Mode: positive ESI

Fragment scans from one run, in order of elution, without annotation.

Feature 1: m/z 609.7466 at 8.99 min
# m/z  RelativeIntensity
99.077  1114
133.088  1888
141.062  929
191.109  1114
215.811  991
244.166  929
261.150  1114
281.302  1207
309.329  1053
355.277  929
359.221  1177
389.242  1146
590.508  1083
606.471  1238
606.570  1146
607.400  1022
607.595  991
609.744  9999

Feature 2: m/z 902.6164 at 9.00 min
# m/z  RelativeIntensity
155.102  937
184.071  1227
244.160  692
298.222  714
373.001  692
469.813  692
569.327  669
610.073  759
685.526  648
733.527  669
759.174  692
795.544  669
822.030  804
865.750  737
899.615  1005
899.680  714
900.671  826
902.627  9999

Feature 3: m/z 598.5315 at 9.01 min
# m/z  RelativeIntensity
108.086  973
117.089  1297
137.106  1153
139.087  1549
156.110  2937
164.105  666
185.121  1442
195.147  901
389.250  1351
393.350  738
394.350  3117
395.348  1261
411.362  9999
412.363  2234
595.479  1063
595.919  721
596.497  685
598.531  5136

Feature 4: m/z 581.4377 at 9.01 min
# m/z  RelativeIntensity
83.086  464
85.089  345
121.099  398
133.083  331
175.108  318
202.971  411
221.104  331
282.280  517
283.258  424
364.136  318
409.940  451
523.484  318
524.914  398
558.021  358
578.396  411
578.566  637
579.549  1127
581.440  9999

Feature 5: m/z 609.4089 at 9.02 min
# m/z  RelativeIntensity
113.069  1007
137.103  1074
177.116  940
181.099  973
216.175  1108
221.144  906
265.201  1007
407.299  1041
424.274  1074
446.276  940
525.846  1074
563.366  1477
606.441  2181
606.589  2249
607.398  1443
607.476  1745
607.588  1209
609.407  9999

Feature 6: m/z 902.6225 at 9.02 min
# m/z  RelativeIntensity
184.074  706
188.069  594
227.214  482
244.170  594
291.214  658
316.199  482
368.330  546
374.180  530
480.017  530
482.258  465
697.349  498
860.195  465
899.718  642
900.096  482
900.147  594
900.633  706
900.877  706
902.626  9999

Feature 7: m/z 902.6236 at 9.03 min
# m/z  RelativeIntensity
81.030  522
156.950  457
184.075  1044
195.147  440
195.239  604
197.122  457
252.102  506
270.711  554
389.254  652
475.326  538
505.366  1011
606.387  571
619.406  652
850.458  457
899.622  979
900.143  979
900.648  2137
902.625  9999

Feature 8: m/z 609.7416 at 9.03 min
# m/z  RelativeIntensity
85.097  746
86.103  955
139.089  776
181.142  895
343.243  1254
356.289  1015
413.264  835
443.329  806
505.335  865
515.538  806
590.576  1105
591.246  985
606.414  1164
606.460  1433
606.589  2179
607.411  1671
607.485  1075
609.745  9999

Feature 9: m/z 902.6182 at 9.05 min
# m/z  RelativeIntensity
82.070  723
117.090  837
177.123  856
200.125  608
202.126  551
226.160  551
302.211  646
339.237  570
392.299  551
564.805  665
737.501  589
775.169  570
853.559  723
899.633  798
900.097  970
900.145  1730
900.664  912
902.625  9999

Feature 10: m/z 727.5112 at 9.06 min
# m/z  RelativeIntensity
153.127  796
190.899  970
212.238  821
270.207  945
279.205  796
291.229  796
315.280  846
329.159  945
350.715  821
380.741  1194
403.284  1244
443.275  920
504.684  821
724.528  1219
725.494  1965
725.553  2015
725.600  870
727.517  9999

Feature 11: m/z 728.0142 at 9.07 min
# m/z  RelativeIntensity
101.097  664
117.089  984
163.987  707
220.143  728
249.129  728
267.166  642
323.220  685
345.204  921
504.316  685
529.409  642
562.867  728
629.445  685
706.787  813
725.012  856
725.469  664
725.538  6871
726.499  1733
728.006  9999

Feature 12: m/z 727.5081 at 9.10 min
# m/z  RelativeIntensity
173.150  553
209.122  231
215.023  277
224.181  257
233.128  277
243.192  290
260.155  237
262.248  257
263.173  290
267.190  336
336.221  244
505.329  237
685.925  250
686.213  310
724.568  481
725.466  277
725.545  1047
727.508  9999

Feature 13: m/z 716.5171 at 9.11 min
# m/z  RelativeIntensity
81.032  3379
115.080  1756
115.110  8891
117.090  1540
173.153  9457
175.132  1676
214.153  9999
233.176  5161
243.175  9296
257.831  1540
272.193  2837
301.215  2622
429.291  2162
713.487  2810
713.557  5107
714.474  1351
714.517  1460
714.552  1540

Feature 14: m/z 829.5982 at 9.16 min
# m/z  RelativeIntensity
85.103  800
209.094  659
219.178  776
264.180  988
285.279  1012
295.210  706
307.192  706
340.223  823
491.038  776
770.537  870
783.461  800
825.654  1341
825.874  823
826.100  753
826.996  682
827.460  706
827.617  2118
829.602  9999

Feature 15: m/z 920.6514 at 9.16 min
# m/z  RelativeIntensity
101.102  4794
117.090  4931
156.096  4658
177.125  3835
264.183  3698
273.189  5205
302.211  6303
311.321  4108
326.927  3698
331.225  4245
360.241  3835
389.289  4384
415.200  4108
837.509  3835
863.906  6987
916.595  6987
917.126  6576
917.622  9999

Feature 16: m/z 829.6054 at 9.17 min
# m/z  RelativeIntensity
170.192  418
244.167  482
255.234  570
256.235  482
262.199  418
309.289  469
383.321  431
457.328  444
467.297  431
629.446  431
713.492  444
735.448  507
770.527  1001
825.619  431
825.815  532
826.076  785
827.611  2015
829.605  9999

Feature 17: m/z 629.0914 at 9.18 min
# m/z  RelativeIntensity
83.077  803
117.058  803
117.088  997
137.113  3074
175.134  803
190.904  1329
206.140  748
215.140  887
247.828  831
273.189  997
277.201  859
282.268  776
294.188  942
316.939  997
449.953  776
500.266  1164
563.384  970
629.097  9999

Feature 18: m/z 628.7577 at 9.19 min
# m/z  RelativeIntensity
79.063  942
108.084  3278
173.076  844
178.901  876
190.903  3116
243.176  1363
283.262  844
322.262  1299
351.224  1331
375.950  1006
409.779  844
458.189  844
624.933  942
625.030  2369
625.460  1233
625.948  1656
626.531  1299
628.757  9999

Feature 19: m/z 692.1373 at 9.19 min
# m/z  RelativeIntensity
145.069  5881
190.898  5686
220.846  7057
249.177  6076
273.189  8427
273.269  6076
297.069  5686
321.208  5686
326.368  5881
358.810  9610
396.280  7648
410.155  5686
443.264  5881
460.798  6469
534.279  5686
689.206  7450
689.524  9999
690.470  6667

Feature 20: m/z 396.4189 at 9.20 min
# m/z  RelativeIntensity
100.055  870
113.069  2298
119.081  807
123.115  870
130.093  621
131.075  776
135.079  559
142.127  870
147.118  559
151.149  590
157.102  745
159.088  652
200.147  559
257.176  683
265.085  590
284.285  652
392.915  776
396.420  9999

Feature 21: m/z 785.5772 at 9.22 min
# m/z  RelativeIntensity
99.082  664
108.083  664
109.079  644
117.093  625
157.120  547
175.133  840
283.294  840
303.195  742
485.339  644
517.338  586
583.398  684
584.389  644
630.914  684
782.569  1094
783.471  723
783.600  3086
784.021  644
785.570  9999

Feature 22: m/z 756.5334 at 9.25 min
# m/z  RelativeIntensity
166.124  803
172.088  1166
174.133  803
176.134  803
247.823  1425
284.816  1011
339.184  1244
349.080  933
429.275  829
475.278  959
554.903  907
725.846  907
738.494  907
752.529  1140
753.558  1114
754.173  1269
754.552  2693
756.526  9999

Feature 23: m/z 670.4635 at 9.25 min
# m/z  RelativeIntensity
137.103  7271
143.083  6817
190.912  8178
219.901  8858
257.837  7724
274.191  6817
281.128  7271
298.891  7724
308.181  8178
310.308  9319
373.261  6817
376.356  7044
402.260  9999
431.267  8178
610.514  8178
662.424  8178
667.445  8404
668.423  7951

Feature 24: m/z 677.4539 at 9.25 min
# m/z  RelativeIntensity
113.071  2452
117.094  2012
117.958  2452
166.128  2452
186.116  2578
217.111  2200
243.155  3961
262.162  2326
263.189  2138
264.176  2200
282.278  4149
286.859  2264
621.469  2830
666.967  2892
675.453  3143
675.496  3207
675.627  2326
677.457  9999

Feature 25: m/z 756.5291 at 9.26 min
# m/z  RelativeIntensity
117.080  483
214.156  483
224.166  483
233.177  635
265.145  497
385.237  635
445.186  470
482.350  511
670.439  470
744.016  497
752.574  497
752.879  511
753.374  704
753.586  967
754.052  1146
754.487  677
754.577  1284
756.531  9999

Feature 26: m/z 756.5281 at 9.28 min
# m/z  RelativeIntensity
164.934  418
232.211  444
257.834  431
280.152  510
282.276  484
333.076  392
342.175  392
391.235  392
513.276  418
523.387  392
680.216  444
721.750  431
753.542  497
753.586  457
753.618  601
754.046  810
754.531  640
756.529  9999

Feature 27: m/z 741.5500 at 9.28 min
# m/z  RelativeIntensity
117.090  1016
173.156  1302
185.130  1328
200.120  807
214.154  1250
233.173  989
243.177  2162
256.165  807
281.129  859
402.306  1016
487.320  833
541.409  833
575.972  886
719.629  1120
737.815  833
739.480  1588
739.579  3645
741.550  9999

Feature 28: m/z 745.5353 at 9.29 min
# m/z  RelativeIntensity
115.110  5307
117.090  2109
173.153  5507
175.135  2279
185.129  2822
214.153  9999
231.191  1700
233.178  1700
243.178  7856
272.197  5678
289.236  2176
301.219  3911
741.505  2856
741.549  5136
741.828  3264
742.555  6259
743.567  2754
743.601  2856

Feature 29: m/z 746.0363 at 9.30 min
# m/z  RelativeIntensity
80.947  1904
81.030  3537
115.110  5444
117.089  1496
173.152  9999
185.131  1394
214.153  8334
243.173  4082
259.161  2041
272.702  1496
301.215  1531
309.223  1700
387.266  1428
601.444  2313
692.782  1938
742.174  1632
742.555  2890
743.595  2688

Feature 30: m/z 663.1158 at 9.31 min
# m/z  RelativeIntensity
181.124  1088
213.105  912
215.151  1509
219.199  1404
244.165  1298
254.166  1158
273.193  1123
281.849  1228
306.225  1334
413.205  1053
467.827  1193
497.378  982
590.887  982
660.462  1053
660.562  1018
661.451  1544
661.539  2386
663.117  9999

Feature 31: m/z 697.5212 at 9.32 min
# m/z  RelativeIntensity
127.146  580
169.046  475
169.896  510
211.147  580
253.151  597
259.842  475
283.271  826
358.803  545
385.288  545
398.774  650
428.300  492
445.281  597
467.293  475
663.458  492
693.449  492
695.502  685
695.540  3340
697.521  9999

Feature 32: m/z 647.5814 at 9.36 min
# m/z  RelativeIntensity
79.065  1720
118.095  1720
137.109  1666
154.097  4892
171.122  9032
175.141  1666
186.124  3332
215.148  2473
233.174  3654
244.168  2151
409.346  9999
490.776  1666
602.450  2097
644.692  1936
645.193  2741
645.457  2312
645.527  2473
647.581  6664

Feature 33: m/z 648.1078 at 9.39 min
# m/z  RelativeIntensity
87.045  791
154.092  1187
157.133  932
171.123  791
175.132  791
186.122  1073
195.054  848
209.081  904
215.144  1413
233.172  904
282.281  988
365.179  848
409.358  2034
496.832  1327
561.386  961
646.183  932
646.451  1243
648.109  9999

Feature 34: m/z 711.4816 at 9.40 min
# m/z  RelativeIntensity
117.093  2033
127.140  1920
177.099  1807
195.802  2542
281.298  1638
357.265  1581
368.327  1807
378.921  1694
387.334  1694
388.250  1581
456.330  1694
505.355  1807
520.399  1864
526.353  1751
563.329  1525
708.516  2203
709.535  1581
711.481  9999

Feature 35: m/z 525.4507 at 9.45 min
# m/z  RelativeIntensity
102.968  643
177.112  916
181.079  520
182.985  940
188.079  495
190.899  2004
215.145  495
215.772  594
218.187  544
240.203  569
255.297  792
266.071  520
297.177  520
399.861  916
418.927  643
458.415  643
522.592  866
525.454  9999

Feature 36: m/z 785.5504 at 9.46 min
# m/z  RelativeIntensity
85.104  465
134.029  423
166.127  465
213.138  549
215.126  521
233.173  465
260.163  479
289.208  423
380.263  507
418.292  451
528.357  479
529.357  859
533.849  451
705.646  465
781.570  465
783.563  676
783.600  760
785.550  9999

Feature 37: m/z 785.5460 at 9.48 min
# m/z  RelativeIntensity
117.079  328
124.063  309
141.087  374
159.127  449
196.161  309
243.177  300
390.311  487
416.273  346
438.794  300
449.202  300
465.315  374
704.490  543
705.473  393
781.606  328
782.532  599
783.069  318
783.577  1826
785.549  9999

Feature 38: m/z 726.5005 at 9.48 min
# m/z  RelativeIntensity
146.117  904
190.902  816
194.079  991
338.185  991
351.233  904
351.739  816
389.258  816
411.385  904
424.709  845
436.291  816
441.364  1195
505.371  816
691.433  962
723.469  1341
723.546  1808
723.619  1604
724.503  1808
726.500  9999

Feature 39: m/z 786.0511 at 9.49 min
# m/z  RelativeIntensity
119.087  384
157.124  602
166.125  384
192.070  371
204.065  371
243.102  384
297.188  461
332.741  512
371.233  410
522.087  422
529.360  435
563.361  410
782.813  474
783.053  1152
783.317  410
783.588  1472
784.356  461
786.053  9999

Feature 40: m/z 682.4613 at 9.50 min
# m/z  RelativeIntensity
108.085  1068
186.137  1877
187.138  971
201.131  1100
204.090  1165
219.079  1100
221.146  1521
260.125  971
272.172  1003
359.265  1068
367.264  1133
389.754  1456
679.426  1262
679.469  971
679.535  1294
680.458  2201
680.562  1327
682.462  9999

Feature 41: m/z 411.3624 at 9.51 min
# m/z  RelativeIntensity
83.082  492
113.061  677
145.064  769
167.099  707
169.983  585
180.105  646
183.058  492
191.032  892
193.126  738
207.224  646
221.090  923
227.175  492
311.110  615
351.167  769
355.272  738
409.075  954
409.221  1538
411.364  9999

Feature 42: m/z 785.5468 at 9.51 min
# m/z  RelativeIntensity
115.076  632
117.099  399
214.151  464
222.140  425
254.175  490
397.269  515
450.091  425
471.858  477
529.372  412
703.483  683
704.490  1327
705.999  619
781.470  425
781.760  451
782.608  412
783.073  915
783.586  1843
785.545  9999

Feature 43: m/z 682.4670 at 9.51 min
# m/z  RelativeIntensity
131.080  2069
190.904  948
214.153  890
244.156  948
261.175  977
283.261  3735
305.880  948
351.230  890
402.221  1178
481.300  920
604.102  977
647.783  920
679.455  1350
680.402  1666
680.474  1638
680.546  1006
680.593  1006
682.469  9999

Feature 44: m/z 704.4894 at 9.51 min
# m/z  RelativeIntensity
115.075  1818
133.086  1304
166.127  1225
181.069  1343
188.903  1146
204.157  1343
213.121  1106
215.149  1264
241.213  1304
283.268  2490
284.264  1185
563.374  1146
701.467  1857
701.518  2094
702.022  2015
702.498  1897
702.799  1620
704.494  9999

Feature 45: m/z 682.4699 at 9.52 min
# m/z  RelativeIntensity
118.087  442
137.108  478
147.109  429
175.127  601
217.184  442
221.113  577
226.165  417
235.838  417
283.267  577
305.135  613
447.286  589
551.347  429
631.885  601
654.210  429
679.540  564
680.000  859
680.486  846
682.470  9999

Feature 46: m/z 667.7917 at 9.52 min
# m/z  RelativeIntensity
108.084  1705
137.107  1171
166.131  1472
175.089  1204
175.127  1538
186.186  1171
191.131  1271
195.802  1538
215.147  2207
331.728  1171
447.297  1538
495.310  1204
664.143  1271
665.237  1271
665.453  1907
665.957  1371
666.216  2374
667.789  9999

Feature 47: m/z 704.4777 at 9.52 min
# m/z  RelativeIntensity
115.074  1495
165.163  1804
166.128  1546
195.144  1546
197.077  2370
249.159  1546
256.238  1598
270.246  1546
283.266  2268
307.116  1443
316.749  1443
370.224  1649
379.207  1753
499.324  1495
700.561  1700
702.513  3093
702.558  2062
704.484  9999

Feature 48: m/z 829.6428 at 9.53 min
# m/z  RelativeIntensity
133.098  534
153.075  748
163.146  619
237.153  598
273.701  769
349.181  577
390.308  726
520.368  918
530.402  555
546.870  705
590.979  598
729.516  577
795.076  555
809.567  641
825.573  876
825.685  662
827.617  1111
829.638  9999

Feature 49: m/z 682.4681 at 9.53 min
# m/z  RelativeIntensity
99.080  670
117.090  946
133.085  552
175.134  552
177.097  420
190.899  749
209.068  447
235.169  447
244.159  420
283.257  749
429.358  447
653.849  473
667.333  525
679.461  525
679.995  828
680.344  434
680.473  1695
682.468  9999

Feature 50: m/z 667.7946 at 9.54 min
# m/z  RelativeIntensity
79.065  1236
103.078  1835
115.078  1048
137.107  2883
158.090  1124
183.110  1198
195.160  1686
233.172  2097
267.844  1198
273.187  2209
342.228  1124
343.364  1498
389.260  1386
497.812  1274
505.328  1423
582.455  1124
665.439  1760
667.788  9999

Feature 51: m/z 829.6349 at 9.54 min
# m/z  RelativeIntensity
141.077  496
159.137  551
232.131  551
244.181  551
333.080  625
373.234  625
449.183  496
533.841  588
547.362  533
562.302  515
563.120  662
699.457  515
786.565  643
825.559  956
825.818  533
826.059  1048
827.635  680
829.636  9999

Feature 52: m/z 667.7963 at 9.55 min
# m/z  RelativeIntensity
101.095  1058
117.089  991
185.111  923
215.151  833
233.177  901
248.163  810
254.180  901
286.853  810
389.258  1284
402.947  878
437.269  810
466.296  1194
664.461  2140
665.434  1802
665.531  1599
665.579  1103
666.206  1914
667.788  9999

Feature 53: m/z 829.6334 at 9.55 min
# m/z  RelativeIntensity
87.044  655
215.135  574
316.193  594
389.777  553
463.307  574
612.410  533
641.961  533
664.589  553
667.470  758
747.018  533
749.520  676
750.038  574
774.862  594
825.582  615
826.447  717
826.604  553
826.646  615
829.638  9999

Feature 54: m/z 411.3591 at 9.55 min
# m/z  RelativeIntensity
123.116  568
137.053  426
157.104  515
161.093  550
187.183  462
211.153  337
223.095  373
253.219  373
257.192  373
261.004  391
263.174  391
282.272  373
309.242  373
351.216  391
396.423  373
409.092  373
409.216  462
411.360  9999

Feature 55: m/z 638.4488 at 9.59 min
# m/z  RelativeIntensity
169.129  884
178.120  746
268.157  829
290.100  773
333.002  829
357.900  856
371.312  912
412.346  884
414.146  829
447.274  829
470.319  690
482.309  773
493.390  773
566.499  939
634.914  801
635.406  1188
636.433  718
638.446  9999

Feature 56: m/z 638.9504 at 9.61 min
# m/z  RelativeIntensity
99.119  930
251.040  845
265.058  902
283.267  2141
289.693  1183
303.116  986
355.213  1127
391.285  1634
417.221  1042
473.307  789
635.348  789
635.414  1014
635.983  1606
636.331  760
636.465  1775
636.522  1042
636.983  1550
638.949  9999

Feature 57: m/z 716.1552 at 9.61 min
# m/z  RelativeIntensity
119.954  1649
195.808  1759
206.142  1538
209.078  2088
228.136  1704
267.124  1429
281.248  1429
322.223  1429
421.287  2308
426.269  1813
453.804  1649
485.218  1538
508.992  1593
519.345  1759
556.993  1649
575.342  1759
583.319  1649
716.165  9999

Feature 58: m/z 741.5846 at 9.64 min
# m/z  RelativeIntensity
81.034  637
91.065  453
126.062  622
163.057  382
195.151  453
233.203  382
267.840  410
283.254  382
412.264  424
569.379  566
570.381  2291
571.383  877
573.328  424
705.016  424
716.489  410
738.244  424
739.577  467
741.583  9999

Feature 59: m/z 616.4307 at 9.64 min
# m/z  RelativeIntensity
212.914  4006
227.926  4782
228.911  3881
229.921  4409
243.940  5341
245.936  5620
267.941  5590
269.935  3974
285.949  3664
289.942  3632
393.969  5092
411.983  3603
413.972  3757
475.991  4162
477.992  4223
540.004  9999
558.012  6210
616.435  5219

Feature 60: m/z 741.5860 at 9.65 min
# m/z  RelativeIntensity
102.063  344
178.912  407
183.984  407
381.201  420
495.329  445
537.423  344
563.380  432
569.351  420
570.388  1005
575.401  382
660.454  992
688.439  344
716.853  420
738.375  382
739.509  394
739.562  611
739.611  369
741.582  9999

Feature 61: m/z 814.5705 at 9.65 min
# m/z  RelativeIntensity
157.121  893
175.128  1087
188.105  870
199.023  893
325.214  1280
389.245  942
402.940  966
409.270  1305
492.080  870
621.410  1256
753.216  942
811.068  1087
811.545  1014
811.626  9853
811.699  1183
812.065  1763
812.627  6450
814.567  9999

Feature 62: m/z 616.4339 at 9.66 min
# m/z  RelativeIntensity
186.962  3547
229.922  3242
243.941  3425
245.933  5537
246.920  3210
269.938  5288
287.949  4494
289.945  4677
329.958  3242
331.956  4006
373.962  3913
393.963  3181
413.976  6728
455.994  5444
475.992  4863
540.001  8349
558.019  5746
616.434  9999

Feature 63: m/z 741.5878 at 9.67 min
# m/z  RelativeIntensity
149.096  459
173.120  353
225.071  400
237.184  435
249.087  318
257.247  377
317.227  482
363.912  329
467.337  400
513.376  318
540.833  318
570.383  835
620.414  306
686.457  365
738.497  459
739.492  329
739.579  647
741.588  9999

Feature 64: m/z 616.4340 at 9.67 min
# m/z  RelativeIntensity
186.965  2790
212.915  3144
227.924  2529
245.939  2246
269.932  2624
274.932  2837
289.942  3025
331.958  2387
349.972  3003
351.958  2481
393.969  7162
413.980  2600
455.983  2458
475.994  4113
477.989  3310
540.007  9999
558.015  4326
616.433  9193

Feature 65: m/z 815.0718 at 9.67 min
# m/z  RelativeIntensity
123.114  716
211.092  600
307.272  762
321.784  647
335.128  693
380.247  693
410.263  670
473.981  762
506.353  716
525.851  1016
554.343  624
810.665  716
811.234  624
811.626  7506
812.101  1039
812.631  3487
813.503  647
815.064  9999

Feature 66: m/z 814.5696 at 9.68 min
# m/z  RelativeIntensity
97.069  506
153.089  580
255.121  524
302.231  936
311.163  861
415.209  637
557.439  524
699.446  562
796.042  543
804.563  506
810.589  655
811.303  1011
811.625  9062
811.802  843
812.089  1180
812.635  4980
812.788  524
814.568  9999

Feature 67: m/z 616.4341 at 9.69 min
# m/z  RelativeIntensity
227.924  3315
229.918  6098
245.936  5683
246.919  4316
247.930  3789
267.939  3593
287.947  4345
289.945  3872
309.951  3564
331.951  6933
393.967  6489
413.974  3230
455.992  3928
457.980  2868
475.994  6962
540.011  9999
558.018  7270
616.431  7299

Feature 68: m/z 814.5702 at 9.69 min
# m/z  RelativeIntensity
87.043  583
109.078  583
137.105  568
204.155  536
215.156  694
243.149  568
272.193  678
283.185  552
301.215  757
523.045  599
549.880  552
774.538  615
811.046  978
811.631  7035
812.070  1009
812.599  2413
812.636  3991
814.568  9999

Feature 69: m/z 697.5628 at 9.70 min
# m/z  RelativeIntensity
108.087  804
116.080  990
175.137  680
183.135  804
190.895  1361
214.135  701
262.200  660
283.186  763
332.205  660
437.294  701
461.334  1010
469.263  701
496.334  866
525.360  907
675.431  701
695.526  763
695.972  721
697.556  9999

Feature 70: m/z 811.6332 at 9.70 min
# m/z  RelativeIntensity
99.044  547
99.084  668
101.075  567
175.131  992
230.157  547
257.832  972
322.167  547
355.217  709
401.203  648
487.325  587
533.348  648
602.421  567
714.996  587
760.172  688
772.909  607
808.581  607
809.553  729
811.634  9999

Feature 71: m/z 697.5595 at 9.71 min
# m/z  RelativeIntensity
87.043  718
99.081  638
115.964  446
282.189  861
293.295  463
313.194  574
339.884  494
400.311  606
402.247  925
455.393  669
488.319  526
495.235  463
621.429  574
694.517  510
695.331  574
695.445  590
695.544  749
697.557  9999

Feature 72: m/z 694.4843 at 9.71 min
# m/z  RelativeIntensity
81.031  6847
99.051  4930
173.119  4108
366.844  4656
385.264  4382
431.318  6162
438.264  3971
460.304  4108
511.321  5066
518.340  4245
607.409  4656
666.957  4108
675.607  5066
676.581  4793
691.453  6025
691.543  9999
692.585  5203
692.774  4108

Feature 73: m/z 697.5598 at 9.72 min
# m/z  RelativeIntensity
82.038  351
228.819  663
229.152  459
253.165  459
305.184  449
347.267  381
363.920  351
431.828  371
438.293  371
460.309  429
529.273  420
556.147  371
679.480  449
694.590  449
695.448  546
695.499  468
695.545  1161
697.560  9999

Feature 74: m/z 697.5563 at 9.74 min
# m/z  RelativeIntensity
175.132  481
190.901  564
215.145  580
244.179  680
281.851  680
305.877  497
313.217  564
367.226  497
421.180  497
467.307  796
525.351  481
628.422  497
661.479  514
690.993  497
695.479  580
695.515  564
695.994  647
697.558  9999
